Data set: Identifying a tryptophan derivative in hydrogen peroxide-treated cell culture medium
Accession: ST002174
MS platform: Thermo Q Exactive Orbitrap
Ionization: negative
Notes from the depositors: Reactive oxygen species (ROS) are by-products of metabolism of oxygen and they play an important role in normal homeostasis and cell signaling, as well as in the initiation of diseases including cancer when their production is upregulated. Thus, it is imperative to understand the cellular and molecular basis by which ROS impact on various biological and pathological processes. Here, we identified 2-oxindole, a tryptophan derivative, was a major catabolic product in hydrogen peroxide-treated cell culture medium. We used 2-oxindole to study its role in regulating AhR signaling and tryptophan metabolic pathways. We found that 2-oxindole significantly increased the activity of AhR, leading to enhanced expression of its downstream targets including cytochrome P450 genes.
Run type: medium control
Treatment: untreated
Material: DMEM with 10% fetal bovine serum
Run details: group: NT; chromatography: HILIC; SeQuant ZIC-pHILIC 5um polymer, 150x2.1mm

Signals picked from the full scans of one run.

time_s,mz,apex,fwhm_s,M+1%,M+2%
1478,694.8085,4.0e5,19,-,-
1478,560.3168,3.9e5,21,-,-
1478,641.8256,3.7e5,23,-,-
1478,666.2824,3.7e5,22,49,-
1478,674.7985,3.6e5,23,-,-
1478,683.8168,3.6e5,16,-,-
1478,390.3789,3.5e5,28,71,-
1478,707.7716,3.1e5,14,-,-
1478,672.8256,2.8e5,19,-,-
1478,754.0843,2.7e5,19,-,-
1478,256.9266,2.7e5,26,-,-
1478,897.7058,2.7e5,20,-,-
1478,516.3526,2.7e5,16,52,-
1478,736.7990,2.6e5,19,-,-
1478,454.3525,2.6e5,20,62,-
1478,156.9542,2.5e5,27,-,-
1478,344.8774,2.4e5,37,-,-
1478,811.7624,2.4e5,16,-,-
1478,619.8426,2.4e5,8,-,-
1478,463.3706,2.3e5,14,73,-
1478,474.3617,2.3e5,24,51,-
1480,162.9591,8.7e7,36,1,1
1480,228.9314,8.4e7,33,2,1
1480,400.8679,5.7e7,29,4,1
1480,294.9035,5.1e7,30,3,1
1480,334.8962,4.1e7,30,4,9
1480,188.9386,3.9e7,36,-,-
1480,100.9845,3.7e7,42,1,1
1480,347.8858,2.9e7,26,4,-
1480,367.8820,2.3e7,28,5,-
1480,122.9665,2.2e7,42,-,-
1480,144.9744,1.9e7,30,-,-
1480,440.8607,1.4e7,29,5,2
1480,506.8326,1.2e7,29,6,3
1480,612.7975,9.6e6,26,9,4
1480,546.8257,4.2e6,28,7,-
1480,389.8773,4.2e6,24,6,-
1480,824.7278,4.1e6,24,11,7
1480,356.9042,4.0e6,30,5,-
1480,431.8684,2.7e6,24,7,-
1480,718.7629,2.3e6,22,9,-
1480,453.8505,1.9e6,24,8,-
1480,202.9520,1.8e6,31,-,-
1480,579.8116,1.6e6,24,-,-
1480,205.9653,1.5e6,16,-,-
1480,632.7938,1.5e6,21,10,-
1480,930.6931,1.4e6,24,14,-
1480,145.9826,1.2e6,35,-,-
1480,325.9039,1.2e6,29,8,-
1480,546.8511,1.1e6,24,12,-
1480,568.8336,1.1e6,24,13,-
1480,526.8292,1.0e6,24,16,-
1480,738.7590,1.0e6,24,13,-
1480,183.9832,9.6e5,21,-,-
1480,165.9725,9.0e5,21,-,-
1480,124.0005,8.9e5,33,-,-
1480,504.8603,8.7e5,24,-,-
1480,654.7892,7.3e5,22,-,-
1480,271.9377,6.6e5,16,-,-
1480,495.8422,6.0e5,23,-,-
1480,791.7408,5.7e5,24,15,-
1480,579.8249,5.1e5,28,-,-
1480,844.7232,4.6e5,21,-,-
1480,420.8648,4.5e5,27,-,-
1480,683.4415,3.9e5,23,-,-
1480,190.9543,3.9e5,33,-,-
1480,139.9931,3.8e5,21,-,-
1480,802.7441,3.7e5,21,-,-
1480,877.7104,3.5e5,16,-,-
1480,315.4016,3.5e5,24,44,-
1480,354.8927,3.2e5,25,-,-
1480,379.3881,3.1e5,23,-,-
1480,789.4062,3.1e5,16,-,-
1480,311.9302,2.9e5,14,-,-
1480,643.7981,2.7e5,22,-,-
1480,749.7630,2.7e5,23,-,-
1480,633.2959,2.5e5,16,57,-
1480,758.7554,2.5e5,14,-,-
1480,758.7812,2.5e5,12,-,-
1482,268.9243,1.5e7,33,2,2
1482,184.9693,6.1e5,19,19,-
1482,908.7104,5.4e5,24,-,-
1482,732.0947,3.6e5,21,-,-
1482,613.2992,3.3e5,24,-,-
1482,632.8075,3.1e5,18,-,-
1482,760.7542,2.5e5,18,-,-
1482,685.7905,2.5e5,21,-,-
1482,886.7284,2.5e5,21,-,-
1482,696.7707,2.4e5,21,-,-
1484,515.8513,1.3e6,24,11,-
1484,134.9721,4.6e5,33,-,-
1484,334.9218,4.4e5,32,-,-
1484,335.3980,3.4e5,28,-,-
1484,188.8925,2.6e5,30,-,-
1484,223.5112,2.5e5,12,-,-
1484,705.7988,2.3e5,16,-,-
1486,162.9219,7.6e5,20,-,-
1486,162.9975,7.1e5,21,-,-
1486,228.8695,5.6e5,19,-,-
1486,228.9957,5.6e5,18,-,-
1486,610.8247,5.3e5,24,-,-
1486,601.8070,4.8e5,26,-,-
1486,480.8535,4.7e5,30,-,-
1486,190.9429,4.6e5,35,-,-
1486,101.0033,3.7e5,12,-,-
1486,294.9970,2.9e5,12,-,-
1486,188.9867,2.9e5,12,-,-
1486,294.8130,2.9e5,21,-,-
1486,401.0166,2.6e5,12,-,-
1486,716.7899,2.4e5,21,-,-
1489,168.9608,2.8e5,36,-,-
1494,162.9206,4.0e5,16,-,-
1507,156.9422,3.4e5,26,-,-
1508,106.0399,7.6e5,9,-,-
1519,172.9571,2.6e5,21,-,-
1525,204.9127,4.2e5,16,2,7
1533,138.9405,7.2e5,38,-,-
1535,182.9306,8.4e5,40,2,7
1537,222.8849,2.4e5,28,-,-
1538,220.8867,1.8e6,30,-,-
1539,276.8536,4.7e5,24,-,-
1541,177.9306,2.9e5,21,-,-
1543,116.9584,1.6e7,32,1,7
1543,160.9484,8.6e6,29,2,7
1543,236.8608,7.9e6,20,2,19
1543,139.9745,5.2e6,24,3,7
1543,198.9046,5.0e6,24,2,14
1543,95.9845,3.9e6,28,2,7
1543,72.9685,2.1e6,29,-,-
1543,336.8176,1.4e6,18,3,26
1543,292.8276,9.3e5,17,-,-
1543,298.8615,7.7e5,18,3,21
1543,260.9055,7.2e5,24,-,-
1543,436.7740,4.2e5,17,-,-
1543,374.7735,4.1e5,17,3,29
1543,398.8181,3.6e5,17,5,24
1543,320.8435,3.0e5,24,-,-
1543,216.9154,3.0e5,19,3,13
1543,358.7996,2.4e5,23,-,-
1545,154.9145,2.0e6,24,1,14
1545,294.8257,2.5e5,17,-,-
1547,172.9162,2.9e5,39,-,-
